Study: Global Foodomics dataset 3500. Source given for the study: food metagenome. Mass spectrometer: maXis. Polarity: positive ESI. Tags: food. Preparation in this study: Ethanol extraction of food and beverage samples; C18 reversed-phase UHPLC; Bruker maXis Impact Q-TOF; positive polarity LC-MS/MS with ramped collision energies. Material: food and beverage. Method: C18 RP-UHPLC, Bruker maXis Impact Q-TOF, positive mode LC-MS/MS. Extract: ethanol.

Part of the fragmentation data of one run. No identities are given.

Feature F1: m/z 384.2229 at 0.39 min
86.0970   48; 87.0991   2; 132.1014   100; 133.0594   4; 133.1041   4; 145.0478   1; 203.0525   20; 204.0567   2

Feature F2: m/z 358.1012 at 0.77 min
85.0290   16; 87.0097   11; 98.9752   5; 99.0442   4; 105.0190   5; 127.0386   26; 145.0502   6; 155.0453   8; 158.9951   4; 159.0285   6; 177.0023   5; 189.0402   7; 198.0457   11; 207.0550   6; 231.0514   4; 237.0271   5; 275.1098   35; 309.0868   14; 317.1206   100; 318.1240   4

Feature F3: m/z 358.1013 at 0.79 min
85.0299   18; 97.0274   9; 99.0438   8; 127.0379   28; 145.0491   8; 159.0234   6; 164.0522   8; 176.0519   7; 189.0401   10; 198.0444   8; 224.0016   10; 227.0490   6; 231.0561   9; 237.0294   8; 275.0817   7; 275.1112   25; 309.0841   21; 317.1218   100

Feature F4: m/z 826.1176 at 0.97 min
146.0601   2; 188.0699   30; 189.0718   4; 203.0513   10; 205.0633   1; 205.0967   12; 206.0989   3; 540.0168   1; 622.0299   100; 623.0310   14; 624.0409   1; 644.0109   3

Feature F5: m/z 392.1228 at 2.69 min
85.0305   5; 105.0697   14; 119.0498   5; 127.0390   4; 128.9849   3; 133.0651   44; 134.0680   5; 143.0559   4; 149.0599   4; 151.0753   4; 161.0589   100; 162.0613   14; 168.0819   3; 170.9965   4; 185.0444   4; 193.0858   29; 194.0893   4; 196.0755   6; 201.0057   6; 211.0928   9; 217.0439   6; 219.0168   15; 232.0698   50; 233.0777   14; 237.0284   34; 270.0454   6; 285.0671   3; 364.1099   6

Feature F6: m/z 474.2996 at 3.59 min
70.0664   13; 86.0976   10; 126.0547   9; 129.1021   18; 169.1328   22; 183.1502   15; 195.1103   12; 197.1259   16; 209.0846   10; 211.1423   10; 260.1672   13; 266.1847   9; 294.1824   18; 294.6984   9; 295.1836   10; 295.7036   11; 308.6920   10; 316.1852   16; 325.2242   10; 344.2340   7; 344.7319   9; 353.2205   10; 369.2327   16; 413.2386   100; 414.2410   21; 417.7578   22; 418.2625   19; 422.2683   13

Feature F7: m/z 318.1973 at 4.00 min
107.0502   6; 117.0340   17; 124.9908   10; 135.0416   19; 143.0009   11; 145.0291   24; 149.0574   14; 161.0129   9; 163.0383   100; 164.0401   13; 167.0011   6; 179.0233   7; 203.0179   7; 218.9998   9; 229.0414   7; 237.0073   27; 255.0151   26; 256.0208   6; 273.0267   33; 303.0575   8; 304.0561   6

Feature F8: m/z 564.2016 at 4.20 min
109.0302   2; 127.0390   2; 197.0981   2; 225.0453   2; 225.0905   100; 226.0930   16; 227.0981   3; 317.0659   12; 318.0672   2

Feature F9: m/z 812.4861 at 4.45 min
155.0829   21; 185.1324   5; 240.1350   6; 240.1734   9; 242.1509   4; 268.1665   33; 269.1672   4; 311.1737   5; 311.2078   11; 329.1811   4; 339.2025   74; 340.2080   13; 341.2061   4; 424.2939   13; 452.2884   23; 453.2830   6; 474.2955   6; 475.2989   4; 481.3174   8; 483.2556   4; 509.3062   4; 578.3394   5; 596.3395   9; 597.3403   7; 691.4058   11; 709.4248   13; 710.4222   5; 812.4854   100

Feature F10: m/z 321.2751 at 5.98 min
127.0719   7; 165.0080   5; 209.1512   100; 210.1531   15; 321.2757   11

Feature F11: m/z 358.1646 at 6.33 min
97.0303   9; 98.9772   14; 116.9856   10; 119.0177   11; 131.0013   37; 147.0296   27; 149.0105   57; 156.0363   100; 158.9953   22; 167.0227   30; 177.0070   25; 189.0074   13; 191.0256   17; 195.0187   8; 203.0244   13; 217.0410   10; 219.0150   12; 227.0212   8; 228.0576   15; 237.0259   10; 237.0623   16; 277.1381   28; 279.0376   8; 293.0548   23; 311.0640   26; 317.1830   24; 335.1889   20; 358.1613   17

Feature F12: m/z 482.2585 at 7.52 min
81.0702   4; 93.0720   5; 95.0867   5; 121.1014   3; 127.0140   4; 147.1189   4; 148.9973   48; 151.1448   4; 167.0020   4; 175.1510   4; 183.0391   6; 201.0520   3; 263.2355   3; 337.2759   100; 338.2821   16; 377.2682   5; 473.1972   4

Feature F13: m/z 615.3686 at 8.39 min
95.0856   4; 107.0878   5; 109.1005   27; 110.1079   5; 121.0996   4; 135.1194   4; 147.1190   4; 149.1371   5; 155.1072   13; 173.1218   10; 229.1413   8; 261.2217   10; 317.2473   4; 335.2575   7; 489.3575   100; 490.3630   40; 491.3715   4; 567.2869   5; 607.2276   4

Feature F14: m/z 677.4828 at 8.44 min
184.0740   6; 576.5092   2; 677.4843   100

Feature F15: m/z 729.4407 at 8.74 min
109.1010   7; 137.0597   19; 203.1804   6; 231.1790   11; 232.1783   9; 249.1842   23; 277.1815   100; 278.1851   22; 337.2679   5; 351.2184   11; 585.4151   7; 601.5177   11; 602.5252   13; 613.3909   10; 613.4490   89; 614.3847   7; 614.4529   43; 615.4540   8; 631.4672   6

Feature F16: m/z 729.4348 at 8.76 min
81.0700   5; 137.0599   36; 138.0637   5; 231.1807   13; 249.1872   17; 277.1808   100; 278.1830   16; 308.2958   5; 337.2785   8; 351.2162   14; 601.5133   13; 602.5240   10; 613.4498   88; 614.4531   30; 615.4506   8

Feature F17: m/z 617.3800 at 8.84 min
95.0862   5; 109.1004   17; 123.1161   5; 155.1078   13; 173.1179   12; 229.1439   6; 257.1751   5; 263.2366   10; 287.9469   8; 289.9432   6; 329.9574   8; 331.9551   11; 351.9599   11; 353.9579   5; 373.9661   6; 393.9710   24; 413.9767   13; 415.9737   17; 455.9907   19; 475.9900   24; 477.9916   35; 491.3756   85; 492.3797   33; 493.3878   9; 519.4075   19; 520.4087   8; 540.0081   100; 558.0181   39

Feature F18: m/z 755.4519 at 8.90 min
111.0424   3; 137.0607   15; 147.1162   5; 163.1118   3; 184.0733   39; 185.0771   2; 193.1232   3; 231.1721   8; 249.1857   14; 261.2148   2; 277.1808   100; 278.1389   2; 278.1847   16; 295.1950   7; 335.2583   7; 336.2562   3; 351.2165   10; 611.4321   65; 612.4348   35; 613.4352   7; 629.4408   5; 630.4373   3; 755.4565   4

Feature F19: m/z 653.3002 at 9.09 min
337.1090   6; 503.2451   6; 521.2578   6; 529.3951   11; 565.2447   100; 566.2475   32; 567.2567   5; 594.2867   6; 607.2571   8; 653.2986   64

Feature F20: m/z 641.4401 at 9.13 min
303.1424   86; 304.1409   10; 305.1492   6; 491.3723   4; 517.3909   13; 638.2930   6; 639.3742   5; 641.4330   100

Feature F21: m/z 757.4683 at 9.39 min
111.0445   3; 137.0605   26; 137.1339   3; 138.0651   3; 149.0971   3; 183.0411   4; 184.0738   54; 203.1806   5; 231.1733   8; 249.1852   19; 250.1888   4; 277.1797   94; 278.1833   23; 295.1930   8; 337.2771   11; 351.2197   10; 352.2241   3; 575.4993   4; 586.4182   3; 611.4397   4; 613.3572   3; 613.4469   100; 614.4540   37; 615.4530   13; 631.4610   9; 631.5652   2; 632.4603   3; 755.4401   3

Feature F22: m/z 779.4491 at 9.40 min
148.9977   7; 184.0735   79; 277.1796   5; 335.1830   4; 337.2737   4; 635.4374   5; 650.4473   4; 653.3660   5; 653.4401   100; 654.4427   41; 654.5571   4; 655.4502   11; 671.4526   5; 679.4542   7; 680.4604   4; 777.4519   4; 779.4496   96

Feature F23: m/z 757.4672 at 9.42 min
111.0445   3; 125.0036   3; 137.0597   19; 138.0630   3; 175.1483   3; 184.0730   81; 193.1217   3; 203.1835   4; 231.1756   10; 232.1779   3; 241.1560   4; 249.1862   17; 250.1888   6; 277.1812   100; 278.1819   20; 295.1908   7; 337.2699   9; 338.2658   3; 351.2150   8; 575.4975   4; 611.4326   6; 613.4479   84; 614.4498   38; 615.4551   9; 631.4620   9; 631.5626   5; 632.4665   4; 755.4583   4

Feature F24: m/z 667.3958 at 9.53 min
148.9983   27; 277.1794   10; 335.1865   31; 336.1964   5; 337.2718   11; 387.1553   6; 391.2078   21; 467.2538   5; 468.2439   4; 519.4024   6; 520.4084   4; 541.3897   100; 542.3891   34; 543.3881   6; 560.4142   5; 613.4513   6; 614.4467   5; 622.0311   8; 664.3785   5; 664.4383   24; 664.9453   14; 665.4410   12; 667.3971   64

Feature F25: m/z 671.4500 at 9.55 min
81.0758   5; 95.0841   5; 148.9965   11; 313.2721   5; 335.1846   18; 391.2108   18; 541.3820   4; 542.3874   19; 543.4027   10; 547.3960   4; 575.5068   29; 576.5085   11; 577.5168   6; 668.3953   13; 669.4025   7; 671.4517   100

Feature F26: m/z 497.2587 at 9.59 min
85.0313   5; 107.0845   4; 109.0988   4; 149.1346   6; 153.0235   3; 154.9998   3; 167.0380   4; 174.9922   4; 182.9934   4; 183.0310   4; 185.0089   5; 189.0067   13; 191.0004   4; 199.0282   4; 203.0221   4; 205.0513   3; 213.0162   3; 225.0426   6; 243.0560   5; 279.0898   4; 281.0800   3; 282.0997   4; 332.1555   14; 333.1518   12; 334.1541   6; 335.2561   6; 494.5686   100; 495.5721   40

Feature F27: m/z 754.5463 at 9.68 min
184.0726   3; 574.4821   1; 613.4434   1; 631.5744   1; 751.5034   2; 752.5125   1; 754.5468   100

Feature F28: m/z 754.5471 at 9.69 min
184.0734   3; 249.1828   1; 277.1834   1; 500.3221   1; 751.5144   1; 754.5474   100

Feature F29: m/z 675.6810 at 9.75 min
81.0736   4; 83.0849   4; 97.1033   7; 111.1173   9; 114.0925   5; 121.1008   4; 125.0962   5; 128.1052   9; 135.1194   6; 142.1211   6; 149.1351   4; 155.0091   7; 167.1443   4; 184.1717   7; 212.1997   5; 268.2650   6; 303.3072   17; 304.3056   8; 313.2741   4; 321.3155   23; 322.3203   8; 337.1081   8; 338.1030   4; 338.3427   100; 339.3438   29; 575.5045   36; 576.5073   16; 577.5148   12

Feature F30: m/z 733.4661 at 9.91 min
108.0886   4; 125.0608   3; 137.0598   27; 138.0617   3; 148.9977   6; 183.0427   5; 203.1798   5; 205.1960   4; 231.1772   9; 239.2353   3; 249.1849   16; 277.1812   100; 278.1805   16; 295.1907   8; 308.2906   6; 313.2751   13; 314.2750   3; 351.2173   9; 550.4878   4; 551.4893   3; 552.4980   3; 589.4473   94; 589.5225   6; 590.4504   38; 591.4508   6; 592.4582   3; 607.4588   5; 608.4633   3
